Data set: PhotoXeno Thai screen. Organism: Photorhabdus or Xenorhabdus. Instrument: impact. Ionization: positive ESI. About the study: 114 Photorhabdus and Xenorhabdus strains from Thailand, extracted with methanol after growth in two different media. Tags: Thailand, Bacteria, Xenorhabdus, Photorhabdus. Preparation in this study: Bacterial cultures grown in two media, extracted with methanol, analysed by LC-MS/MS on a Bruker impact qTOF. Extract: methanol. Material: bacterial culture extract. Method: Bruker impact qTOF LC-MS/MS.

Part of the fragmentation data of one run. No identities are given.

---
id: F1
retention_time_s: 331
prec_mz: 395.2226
mz: [393.244, 392.754, 392.253, 300.705, 300.203, 299.714, 299.214, 221.138, 213.159, 188.104, 188.071, 183.081, 177.113, 166.090, 159.091, 149.024, 146.093, 144.076, 142.085, 133.085, 112.085, 102.067]
I: [881, 782, 1000, 117, 293, 208, 340, 125, 80, 158, 179, 96, 357, 406, 128, 115, 107, 604, 134, 760, 78, 130]

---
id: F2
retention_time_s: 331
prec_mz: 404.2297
mz: [401.251, 400.748, 392.236, 385.244, 379.246, 324.942, 307.709, 232.131, 188.103, 177.112, 166.090, 157.065, 155.097, 147.080, 144.076, 137.044, 134.027, 133.085, 131.068, 124.080, 119.084, 102.066]
I: [246, 709, 522, 180, 218, 177, 188, 170, 214, 427, 175, 194, 182, 608, 416, 377, 288, 1000, 165, 213, 176, 475]

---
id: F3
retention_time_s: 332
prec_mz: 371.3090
mz: [255.173, 220.167, 201.101, 199.010, 196.133, 189.071, 188.176, 185.165, 174.046, 173.042, 159.091, 157.064, 150.066, 142.085, 137.094, 135.030, 134.026, 131.048, 129.069, 114.091, 100.111, 100.037]
I: [63, 54, 54, 81, 103, 52, 97, 133, 108, 566, 60, 214, 54, 252, 83, 75, 1000, 52, 113, 325, 82, 51]

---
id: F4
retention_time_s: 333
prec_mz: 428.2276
mz: [428.231, 426.718, 426.217, 425.726, 425.223, 417.241, 404.254, 379.247, 336.212, 241.136, 219.123, 210.116, 188.104, 177.112, 166.091, 155.069, 144.076, 134.089, 133.085, 122.064, 111.043, 99.043]
I: [1000, 23, 56, 30, 46, 14, 12, 12, 11, 11, 13, 19, 27, 45, 44, 15, 59, 13, 115, 22, 23, 18]

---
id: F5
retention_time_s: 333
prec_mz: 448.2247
mz: [448.228, 445.721, 445.217, 444.278, 437.236, 379.247, 349.282, 298.079, 297.075, 252.130, 230.114, 177.113, 166.088, 157.066, 150.059, 134.028, 133.086, 111.043, 104.052, 102.066, 99.042, 95.047]
I: [1000, 19, 32, 13, 26, 12, 11, 27, 168, 15, 11, 18, 21, 11, 22, 13, 55, 11, 29, 11, 13, 12]

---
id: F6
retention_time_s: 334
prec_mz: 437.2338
mz: [435.297, 419.226, 404.253, 379.247, 361.122, 322.232, 252.128, 241.136, 226.086, 182.058, 166.091, 166.072, 165.083, 160.044, 158.069, 157.064, 144.076, 134.026, 133.085, 131.115, 128.107, 99.043]
I: [110, 55, 69, 58, 162, 54, 62, 73, 183, 68, 74, 250, 65, 74, 108, 1000, 55, 118, 241, 52, 53, 61]

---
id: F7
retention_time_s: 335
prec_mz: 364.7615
mz: [364.765, 358.300, 358.218, 357.297, 343.282, 259.147, 245.133, 244.212, 231.153, 227.181, 217.137, 213.161, 185.165, 156.100, 142.085, 134.027, 128.106, 125.058, 119.069, 118.068, 114.090, 100.110]
I: [255, 74, 66, 387, 57, 70, 86, 68, 201, 63, 142, 57, 49, 92, 271, 58, 224, 50, 65, 1000, 287, 592]

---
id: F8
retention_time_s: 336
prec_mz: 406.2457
mz: [385.243, 324.942, 221.140, 219.124, 199.126, 178.116, 177.112, 168.107, 159.100, 157.065, 155.099, 150.095, 146.093, 137.046, 134.088, 133.085, 131.069, 129.102, 124.080, 120.080, 111.071, 102.066]
I: [23, 19, 98, 18, 66, 22, 337, 35, 27, 28, 359, 18, 122, 88, 46, 1000, 40, 20, 333, 20, 88, 491]

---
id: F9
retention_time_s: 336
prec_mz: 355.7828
mz: [355.786, 354.275, 343.281, 340.267, 244.214, 241.191, 230.198, 228.179, 227.176, 213.196, 213.171, 200.183, 199.180, 157.105, 156.101, 142.086, 131.129, 129.109, 128.106, 114.090, 101.114, 100.111]
I: [93, 93, 39, 30, 12, 56, 49, 16, 85, 26, 31, 14, 103, 15, 222, 55, 24, 17, 336, 83, 55, 1000]

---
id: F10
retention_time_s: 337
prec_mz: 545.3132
mz: [545.312, 542.391, 341.045, 331.176, 327.248, 327.203, 326.244, 309.179, 283.176, 243.121, 239.149, 221.139, 213.160, 199.097, 195.122, 185.163, 177.112, 155.070, 134.089, 133.085, 131.070, 111.043]
I: [103, 71, 47, 38, 143, 55, 1000, 71, 66, 41, 54, 56, 104, 54, 90, 42, 172, 44, 42, 567, 47, 54]

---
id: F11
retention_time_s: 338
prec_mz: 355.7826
mz: [355.786, 354.276, 343.281, 340.261, 244.213, 241.192, 230.198, 228.180, 227.176, 213.197, 200.184, 199.181, 185.165, 157.105, 156.101, 142.086, 131.129, 129.109, 128.106, 114.090, 101.114, 100.111]
I: [139, 92, 38, 68, 47, 45, 31, 18, 134, 20, 14, 111, 18, 19, 200, 126, 20, 22, 292, 158, 58, 1000]

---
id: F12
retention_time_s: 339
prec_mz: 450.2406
mz: [450.244, 448.731, 448.231, 447.737, 447.236, 439.252, 303.154, 302.151, 254.143, 245.129, 232.131, 226.087, 217.133, 210.116, 205.098, 188.103, 177.112, 166.090, 157.065, 144.076, 133.085, 120.081]
I: [1000, 13, 21, 25, 33, 19, 12, 43, 7, 9, 11, 7, 10, 15, 9, 27, 19, 43, 36, 36, 51, 8]

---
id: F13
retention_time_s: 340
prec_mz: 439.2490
mz: [439.251, 379.244, 350.732, 350.227, 265.164, 254.144, 243.151, 232.130, 221.138, 210.116, 199.126, 188.103, 177.112, 166.091, 166.053, 155.098, 144.076, 133.085, 125.071, 124.079, 122.062, 102.066]
I: [73, 47, 50, 94, 56, 57, 51, 125, 178, 257, 58, 478, 498, 612, 276, 107, 740, 1000, 90, 98, 99, 116]

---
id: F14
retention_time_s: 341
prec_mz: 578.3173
mz: [578.318, 576.269, 575.302, 574.304, 525.289, 481.263, 437.233, 421.758, 421.256, 393.209, 349.184, 305.158, 301.150, 261.130, 217.104, 188.163, 177.113, 155.070, 134.089, 133.085, 111.043, 99.042]
I: [516, 436, 137, 141, 173, 216, 343, 286, 404, 279, 130, 178, 171, 233, 274, 128, 337, 129, 171, 1000, 179, 144]

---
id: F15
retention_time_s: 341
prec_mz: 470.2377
mz: [470.242, 468.232, 307.175, 285.162, 263.149, 241.137, 221.137, 219.123, 188.104, 177.112, 175.096, 166.091, 155.070, 144.076, 134.090, 133.085, 131.070, 129.054, 122.064, 111.043, 102.067, 99.042]
I: [187, 65, 62, 91, 76, 92, 102, 90, 95, 282, 101, 169, 135, 191, 60, 1000, 96, 100, 157, 155, 67, 136]

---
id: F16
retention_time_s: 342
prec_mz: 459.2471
mz: [457.734, 457.233, 441.268, 379.250, 309.190, 254.142, 232.129, 221.140, 210.115, 199.126, 188.102, 177.112, 166.089, 157.065, 155.098, 147.082, 144.077, 134.087, 134.026, 133.086, 124.080, 102.066]
I: [309, 606, 78, 99, 87, 74, 107, 115, 134, 65, 393, 537, 491, 82, 199, 101, 641, 93, 112, 1000, 88, 153]

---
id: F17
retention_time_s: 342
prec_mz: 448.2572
mz: [303.153, 302.151, 265.164, 245.130, 243.151, 221.138, 217.133, 199.125, 178.115, 177.113, 168.107, 155.098, 146.094, 144.077, 134.088, 133.085, 131.069, 124.080, 120.080, 117.089, 111.072, 102.066]
I: [24, 172, 22, 28, 32, 130, 52, 96, 25, 344, 32, 296, 108, 54, 46, 1000, 41, 228, 39, 36, 57, 367]

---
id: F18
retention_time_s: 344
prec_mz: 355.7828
mz: [355.786, 354.277, 343.282, 341.264, 340.260, 244.214, 241.192, 227.177, 213.197, 213.161, 199.180, 185.165, 157.065, 156.102, 142.086, 131.127, 129.110, 128.106, 114.127, 114.090, 101.114, 100.111]
I: [95, 71, 19, 18, 87, 65, 29, 88, 23, 48, 75, 54, 42, 192, 85, 21, 21, 213, 23, 99, 60, 1000]

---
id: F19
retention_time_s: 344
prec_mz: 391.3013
mz: [391.305, 379.230, 378.730, 344.287, 343.281, 340.259, 327.246, 326.244, 285.230, 255.170, 230.198, 227.176, 214.161, 213.160, 185.165, 157.064, 149.023, 143.090, 142.085, 115.094, 114.090, 100.111]
I: [271, 57, 116, 81, 283, 97, 139, 932, 151, 90, 84, 93, 75, 580, 619, 126, 61, 63, 1000, 70, 788, 74]

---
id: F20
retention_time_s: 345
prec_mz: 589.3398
mz: [589.346, 425.192, 415.254, 375.200, 371.228, 331.174, 327.200, 287.148, 283.174, 265.164, 250.142, 243.123, 239.148, 221.138, 195.122, 177.112, 175.096, 155.070, 134.089, 133.085, 111.043, 95.047]
I: [239, 51, 75, 60, 67, 66, 69, 151, 71, 59, 75, 76, 89, 99, 97, 488, 61, 137, 81, 1000, 105, 82]

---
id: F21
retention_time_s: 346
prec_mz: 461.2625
mz: [461.265, 459.244, 442.768, 439.257, 379.750, 371.763, 371.265, 309.191, 254.145, 221.139, 210.117, 199.124, 188.104, 178.115, 177.113, 166.090, 156.102, 155.097, 144.076, 133.085, 124.080, 102.066]
I: [94, 81, 204, 121, 82, 119, 118, 97, 102, 134, 287, 132, 457, 101, 478, 738, 131, 138, 621, 1000, 118, 102]

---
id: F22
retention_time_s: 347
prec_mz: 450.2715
mz: [448.179, 447.175, 430.167, 429.165, 426.202, 425.190, 411.151, 302.150, 243.151, 232.133, 221.138, 199.125, 177.112, 175.096, 157.064, 155.100, 146.093, 133.085, 131.070, 124.080, 104.051, 102.066]
I: [194, 815, 81, 116, 70, 193, 73, 83, 67, 73, 140, 251, 346, 69, 72, 330, 193, 1000, 65, 438, 72, 326]

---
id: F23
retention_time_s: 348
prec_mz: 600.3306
mz: [600.330, 597.238, 596.822, 526.987, 525.980, 484.258, 481.260, 466.010, 439.829, 437.235, 425.191, 349.186, 305.157, 297.920, 240.146, 189.137, 188.092, 177.111, 133.087, 119.085, 111.045, 99.042]
I: [397, 170, 287, 202, 1000, 198, 211, 239, 158, 275, 158, 162, 162, 162, 190, 154, 166, 340, 826, 166, 223, 255]

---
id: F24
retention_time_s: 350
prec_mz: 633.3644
mz: [415.254, 375.201, 371.228, 331.175, 327.202, 287.149, 283.175, 243.122, 239.149, 221.138, 219.122, 199.096, 195.123, 177.112, 175.096, 155.069, 151.096, 134.088, 133.085, 131.069, 111.043, 95.048]
I: [53, 49, 48, 46, 74, 86, 67, 70, 106, 59, 48, 67, 77, 361, 69, 83, 46, 58, 1000, 70, 79, 49]

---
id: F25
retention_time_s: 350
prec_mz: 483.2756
mz: [483.279, 349.183, 310.090, 254.144, 243.150, 232.129, 221.138, 210.116, 199.124, 188.104, 177.112, 175.097, 166.090, 157.065, 155.099, 144.076, 134.090, 133.085, 131.070, 124.079, 122.062, 102.067]
I: [126, 43, 44, 150, 41, 194, 209, 368, 70, 513, 579, 43, 558, 49, 47, 757, 79, 1000, 55, 101, 60, 77]

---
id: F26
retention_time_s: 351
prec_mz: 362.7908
mz: [362.793, 357.297, 355.279, 354.277, 250.212, 247.078, 244.213, 241.191, 227.177, 224.164, 213.196, 200.184, 199.180, 157.105, 156.101, 142.086, 131.128, 129.109, 128.106, 114.091, 101.114, 100.111]
I: [116, 34, 28, 112, 12, 13, 74, 111, 76, 15, 34, 17, 106, 22, 334, 20, 29, 39, 421, 42, 59, 1000]

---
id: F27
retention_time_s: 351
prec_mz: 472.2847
mz: [470.239, 469.219, 336.110, 262.069, 261.076, 260.074, 227.089, 226.087, 221.135, 199.125, 177.113, 168.107, 159.072, 158.069, 157.064, 155.097, 146.094, 134.026, 133.085, 129.070, 124.080, 102.066]
I: [39, 75, 56, 58, 252, 323, 57, 96, 64, 80, 155, 36, 50, 252, 1000, 65, 68, 103, 424, 69, 180, 122]

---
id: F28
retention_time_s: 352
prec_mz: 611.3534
mz: [608.333, 567.828, 441.297, 399.262, 371.227, 363.294, 312.153, 309.176, 296.195, 287.150, 283.172, 239.150, 221.139, 188.091, 183.080, 178.117, 177.113, 175.098, 157.065, 134.025, 133.085, 131.071]
I: [93, 99, 186, 96, 177, 93, 107, 87, 109, 97, 97, 160, 97, 81, 135, 86, 525, 91, 208, 83, 1000, 164]

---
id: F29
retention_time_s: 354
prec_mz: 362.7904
mz: [362.794, 357.297, 355.279, 354.276, 244.213, 241.191, 227.177, 213.196, 199.180, 157.105, 156.102, 142.086, 131.128, 129.109, 128.106, 114.090, 101.114, 100.111]
I: [116, 43, 25, 96, 48, 48, 67, 26, 85, 12, 161, 30, 15, 15, 227, 42, 61, 1000]

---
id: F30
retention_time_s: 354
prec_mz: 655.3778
mz: [415.254, 375.201, 371.227, 331.176, 327.202, 287.148, 283.176, 243.123, 239.149, 221.138, 199.097, 195.122, 177.112, 175.096, 155.070, 137.059, 134.089, 133.085, 131.070, 113.059, 111.043, 95.048]
I: [46, 55, 51, 59, 76, 56, 90, 45, 104, 74, 46, 78, 386, 57, 65, 39, 78, 1000, 79, 63, 39, 37]

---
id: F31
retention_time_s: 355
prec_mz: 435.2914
mz: [435.296, 432.214, 431.758, 431.255, 388.256, 326.245, 279.170, 275.174, 270.182, 258.146, 257.161, 221.139, 213.160, 185.166, 177.114, 171.113, 166.073, 149.023, 143.117, 134.027, 133.085, 113.059]
I: [991, 100, 194, 303, 303, 145, 175, 130, 152, 113, 129, 104, 135, 258, 180, 765, 100, 127, 734, 336, 1000, 112]

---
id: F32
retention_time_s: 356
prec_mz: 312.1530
mz: [295.113, 231.029, 223.084, 220.091, 190.032, 178.073, 173.030, 166.087, 156.077, 136.973, 133.030, 131.048, 130.063, 129.104, 129.069, 120.080, 117.068, 116.993, 103.056, 102.092, 102.053, 98.983]
I: [32, 25, 42, 26, 27, 28, 32, 32, 27, 109, 41, 45, 29, 31, 43, 81, 29, 39, 50, 24, 1000, 873]

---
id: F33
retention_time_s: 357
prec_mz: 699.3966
mz: [697.398, 696.887, 696.368, 688.888, 688.386, 375.201, 331.176, 287.148, 283.176, 239.149, 221.138, 199.096, 195.123, 177.112, 175.096, 155.070, 134.088, 133.085, 131.070, 113.059, 111.043, 95.048]
I: [63, 67, 97, 62, 88, 54, 49, 64, 69, 60, 75, 51, 55, 369, 61, 68, 73, 1000, 66, 51, 50, 50]

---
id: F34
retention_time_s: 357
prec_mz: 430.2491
mz: [430.253, 427.257, 427.200, 426.194, 409.179, 397.246, 337.718, 337.214, 326.246, 294.116, 288.130, 279.171, 252.149, 251.147, 250.144, 233.136, 215.106, 166.085, 157.065, 156.101, 136.042, 134.026]
I: [1000, 59, 59, 181, 97, 63, 87, 178, 59, 119, 59, 100, 60, 102, 107, 114, 61, 60, 480, 75, 66, 170]

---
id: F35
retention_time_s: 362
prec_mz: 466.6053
mz: [463.289, 422.754, 422.254, 415.254, 398.257, 392.235, 371.227, 283.175, 239.150, 221.138, 195.121, 177.112, 175.097, 157.085, 157.064, 155.098, 135.072, 134.088, 133.085, 124.079, 113.058, 102.067]
I: [98, 94, 220, 100, 61, 94, 77, 62, 97, 110, 68, 331, 116, 73, 73, 64, 79, 76, 1000, 108, 109, 64]

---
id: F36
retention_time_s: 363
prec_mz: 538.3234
mz: [536.265, 525.190, 518.255, 481.264, 392.171, 390.156, 374.160, 271.118, 265.165, 250.144, 221.139, 199.126, 188.092, 177.112, 170.082, 157.064, 155.098, 146.092, 134.027, 133.085, 124.078, 102.066]
I: [1000, 162, 148, 88, 141, 126, 172, 93, 91, 83, 236, 123, 136, 632, 92, 115, 230, 113, 95, 913, 229, 237]

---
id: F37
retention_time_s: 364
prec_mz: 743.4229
mz: [740.922, 732.410, 419.228, 375.202, 371.228, 331.175, 327.201, 287.148, 283.175, 243.123, 239.149, 221.138, 199.096, 177.112, 175.097, 155.069, 134.088, 133.085, 131.070, 113.059, 111.043, 95.048]
I: [57, 38, 43, 42, 43, 60, 56, 45, 48, 49, 70, 74, 44, 384, 54, 53, 78, 1000, 79, 49, 47, 47]

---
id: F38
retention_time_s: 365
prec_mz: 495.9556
mz: [495.959, 459.280, 415.253, 371.227, 327.202, 287.148, 283.176, 239.149, 221.138, 195.122, 177.112, 175.097, 157.086, 155.098, 155.070, 134.088, 133.085, 131.069, 113.059, 111.043, 99.042, 95.048]
I: [192, 53, 55, 66, 57, 49, 80, 109, 105, 80, 438, 54, 45, 57, 45, 76, 1000, 51, 63, 49, 43, 42]

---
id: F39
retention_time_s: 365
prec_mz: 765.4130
mz: [765.415, 763.437, 762.936, 762.406, 754.926, 754.425, 375.201, 327.201, 287.149, 283.176, 243.122, 239.149, 221.139, 199.096, 177.112, 175.096, 155.069, 134.089, 133.085, 131.070, 113.058, 111.043]
I: [1000, 36, 61, 24, 23, 40, 20, 25, 21, 23, 23, 20, 31, 26, 161, 29, 26, 26, 417, 47, 27, 21]

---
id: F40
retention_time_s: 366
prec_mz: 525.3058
mz: [511.173, 503.306, 459.280, 415.254, 371.228, 327.202, 287.148, 283.175, 265.165, 239.149, 221.138, 219.122, 195.123, 177.113, 175.097, 155.098, 155.070, 134.088, 133.085, 131.071, 124.080, 113.059]
I: [39, 38, 62, 56, 95, 87, 51, 87, 44, 77, 95, 38, 74, 433, 50, 56, 82, 66, 1000, 71, 45, 59]

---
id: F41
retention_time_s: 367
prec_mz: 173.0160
mz: [155.058, 138.019, 134.093, 134.017, 131.090, 130.073, 129.071, 128.061, 127.054, 118.073, 117.069, 116.986, 116.058, 116.005, 115.053, 114.987, 113.965, 110.002, 106.999, 101.043, 100.998, 98.983]
I: [52, 20, 17, 20, 42, 28, 72, 123, 38, 82, 1000, 27, 59, 20, 556, 17, 26, 23, 90, 29, 21, 163]

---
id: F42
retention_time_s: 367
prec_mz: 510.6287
mz: [459.281, 415.254, 371.228, 331.174, 327.201, 287.149, 283.175, 239.149, 221.138, 199.125, 195.123, 177.112, 175.097, 155.099, 155.069, 134.089, 133.085, 131.069, 124.080, 113.058, 99.043, 95.048]
I: [44, 55, 59, 35, 64, 36, 74, 73, 92, 34, 66, 353, 34, 48, 45, 57, 1000, 62, 34, 60, 33, 42]

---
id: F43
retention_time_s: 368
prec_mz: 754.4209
mz: [754.420, 751.937, 569.312, 525.287, 481.262, 437.235, 404.251, 393.210, 375.199, 349.183, 336.247, 335.745, 331.174, 305.157, 261.132, 188.103, 177.112, 175.096, 171.148, 155.070, 144.076, 133.086]
I: [187, 65, 89, 164, 101, 116, 98, 93, 70, 151, 118, 253, 106, 66, 108, 89, 372, 64, 72, 92, 62, 1000]

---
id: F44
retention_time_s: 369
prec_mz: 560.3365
mz: [557.939, 554.975, 525.289, 481.259, 437.235, 404.756, 404.252, 393.212, 371.227, 349.186, 305.156, 261.131, 221.138, 177.112, 166.090, 157.064, 155.069, 144.077, 133.085, 131.070, 102.067, 95.048]
I: [64, 64, 168, 158, 121, 70, 108, 109, 61, 99, 72, 85, 195, 408, 135, 80, 80, 129, 1000, 73, 97, 77]

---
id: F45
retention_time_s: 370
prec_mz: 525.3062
mz: [525.310, 459.281, 415.254, 371.227, 331.176, 327.201, 287.149, 283.175, 265.165, 239.150, 221.138, 199.125, 195.123, 177.112, 175.096, 155.099, 155.071, 134.089, 133.085, 131.070, 113.059, 111.043]
I: [207, 56, 65, 60, 35, 64, 36, 73, 45, 62, 104, 34, 63, 393, 58, 60, 39, 58, 1000, 59, 77, 35]

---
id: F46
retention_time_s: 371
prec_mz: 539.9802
mz: [539.984, 459.280, 415.255, 371.228, 327.201, 283.175, 243.123, 239.150, 221.138, 199.096, 195.123, 178.115, 177.112, 175.096, 155.098, 155.070, 134.089, 133.085, 131.070, 124.080, 113.059, 99.043]
I: [173, 49, 60, 54, 58, 56, 37, 58, 97, 42, 50, 42, 402, 65, 42, 43, 62, 1000, 55, 38, 63, 37]

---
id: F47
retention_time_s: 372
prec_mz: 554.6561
mz: [554.648, 552.968, 459.279, 415.254, 371.226, 327.202, 283.176, 265.164, 243.121, 239.149, 221.138, 199.095, 195.122, 177.112, 175.096, 155.097, 155.069, 134.089, 133.085, 131.070, 113.059, 102.066]
I: [152, 46, 60, 59, 74, 65, 86, 43, 47, 65, 87, 44, 45, 365, 48, 43, 48, 49, 1000, 91, 43, 48]

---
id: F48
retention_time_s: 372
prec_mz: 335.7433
mz: [287.155, 284.141, 261.199, 260.197, 213.161, 199.144, 187.006, 185.164, 173.042, 171.149, 166.085, 157.064, 149.072, 147.113, 147.080, 135.026, 134.025, 130.085, 129.102, 129.069, 128.106, 119.084]
I: [190, 193, 200, 663, 467, 315, 178, 697, 260, 1000, 213, 532, 198, 749, 390, 213, 205, 453, 389, 287, 356, 174]

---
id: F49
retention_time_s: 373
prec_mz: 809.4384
mz: [809.442, 806.960, 459.280, 419.229, 415.253, 371.229, 331.176, 327.202, 287.149, 283.176, 265.165, 239.149, 221.139, 219.123, 177.112, 175.097, 155.071, 137.060, 134.089, 133.085, 131.070, 95.049]
I: [846, 59, 36, 38, 59, 47, 51, 62, 42, 73, 70, 43, 79, 51, 407, 79, 71, 36, 60, 1000, 104, 43]

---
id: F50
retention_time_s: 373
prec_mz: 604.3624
mz: [598.665, 562.635, 562.302, 561.962, 437.236, 393.208, 285.074, 243.153, 227.887, 221.139, 199.127, 177.112, 166.087, 155.098, 146.095, 144.077, 134.091, 133.085, 131.068, 124.080, 120.079, 102.066]
I: [105, 95, 126, 86, 92, 92, 144, 210, 87, 207, 246, 636, 342, 243, 129, 136, 128, 1000, 94, 295, 92, 224]

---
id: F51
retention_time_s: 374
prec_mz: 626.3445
mz: [626.349, 576.642, 343.162, 309.190, 307.056, 287.178, 265.164, 243.153, 221.139, 199.125, 190.120, 177.112, 175.096, 168.107, 155.099, 146.093, 134.089, 133.085, 131.069, 124.080, 111.072, 102.066]
I: [146, 39, 43, 39, 45, 39, 83, 145, 265, 199, 37, 522, 35, 62, 243, 83, 73, 1000, 50, 216, 33, 192]

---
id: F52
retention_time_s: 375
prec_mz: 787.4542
mz: [784.954, 783.937, 461.201, 426.257, 369.148, 368.155, 347.147, 334.161, 332.659, 327.205, 287.148, 284.186, 283.176, 241.126, 239.149, 221.140, 201.112, 199.144, 177.112, 175.095, 133.085, 131.070]
I: [91, 84, 80, 129, 80, 148, 146, 80, 110, 99, 105, 106, 213, 84, 178, 204, 124, 89, 591, 113, 1000, 143]

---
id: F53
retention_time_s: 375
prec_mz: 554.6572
mz: [554.659, 503.306, 459.280, 415.253, 371.228, 327.201, 283.175, 265.165, 243.123, 239.148, 221.138, 195.123, 177.112, 175.096, 155.099, 155.069, 134.089, 133.085, 131.070, 124.080, 113.059, 95.047]
I: [178, 44, 52, 61, 60, 77, 83, 45, 39, 53, 100, 64, 426, 47, 60, 44, 62, 1000, 65, 38, 42, 55]

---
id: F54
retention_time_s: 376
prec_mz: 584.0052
mz: [582.333, 525.286, 459.278, 415.255, 371.227, 327.202, 283.176, 265.165, 239.148, 221.138, 178.116, 177.112, 175.097, 166.090, 155.097, 155.069, 144.076, 134.088, 133.085, 131.069, 113.058, 95.048]
I: [45, 40, 40, 61, 53, 72, 40, 48, 43, 107, 39, 384, 63, 54, 56, 39, 62, 71, 1000, 62, 54, 45]

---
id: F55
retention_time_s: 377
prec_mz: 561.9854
mz: [560.335, 560.307, 559.964, 547.334, 525.287, 481.262, 437.237, 425.193, 422.256, 393.206, 332.655, 305.158, 283.176, 239.147, 221.138, 177.112, 166.090, 155.100, 134.088, 133.085, 102.066, 95.047]
I: [59, 63, 79, 65, 90, 88, 82, 86, 87, 70, 64, 63, 68, 81, 146, 351, 85, 72, 86, 1000, 72, 84]

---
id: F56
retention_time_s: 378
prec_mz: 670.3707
mz: [670.375, 668.402, 667.894, 265.165, 243.153, 221.138, 210.117, 199.126, 188.104, 178.115, 177.112, 168.106, 166.091, 155.099, 146.093, 144.077, 134.089, 133.085, 131.070, 124.080, 117.090, 102.066]
I: [933, 53, 47, 84, 119, 241, 35, 204, 59, 46, 503, 79, 47, 238, 121, 57, 58, 1000, 52, 196, 50, 149]

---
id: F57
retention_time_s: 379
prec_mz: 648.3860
mz: [606.666, 606.324, 605.993, 569.312, 265.166, 243.152, 221.138, 199.128, 177.112, 175.096, 173.096, 166.091, 155.097, 146.092, 144.076, 134.089, 133.085, 131.069, 124.079, 117.090, 111.072, 102.066]
I: [86, 86, 70, 42, 127, 110, 207, 71, 479, 41, 40, 40, 133, 85, 79, 55, 1000, 110, 163, 97, 61, 177]

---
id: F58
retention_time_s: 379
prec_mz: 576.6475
mz: [576.649, 574.630, 569.315, 481.262, 437.234, 428.280, 393.209, 283.174, 254.143, 239.152, 221.138, 199.124, 195.124, 177.112, 166.090, 155.100, 144.077, 134.089, 133.085, 131.070, 113.059, 95.048]
I: [250, 55, 90, 64, 58, 56, 65, 69, 60, 63, 170, 62, 57, 371, 121, 81, 61, 54, 1000, 80, 67, 60]

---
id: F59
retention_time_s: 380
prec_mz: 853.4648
mz: [853.468, 787.416, 463.260, 441.298, 437.193, 415.254, 401.124, 371.229, 332.657, 327.204, 225.108, 223.155, 221.137, 201.110, 199.097, 178.118, 177.112, 147.083, 137.064, 134.088, 133.085, 131.070]
I: [296, 60, 54, 94, 54, 103, 65, 126, 56, 94, 64, 52, 137, 53, 72, 78, 387, 74, 61, 84, 1000, 65]

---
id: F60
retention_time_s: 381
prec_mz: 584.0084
mz: [584.010, 547.334, 503.307, 459.279, 419.226, 415.252, 371.227, 327.201, 283.176, 265.165, 239.148, 221.139, 199.124, 195.123, 177.112, 175.096, 155.099, 134.088, 133.085, 131.069, 113.058, 102.066]
I: [152, 38, 43, 65, 35, 61, 81, 77, 98, 65, 64, 133, 40, 65, 520, 56, 43, 75, 1000, 75, 65, 44]
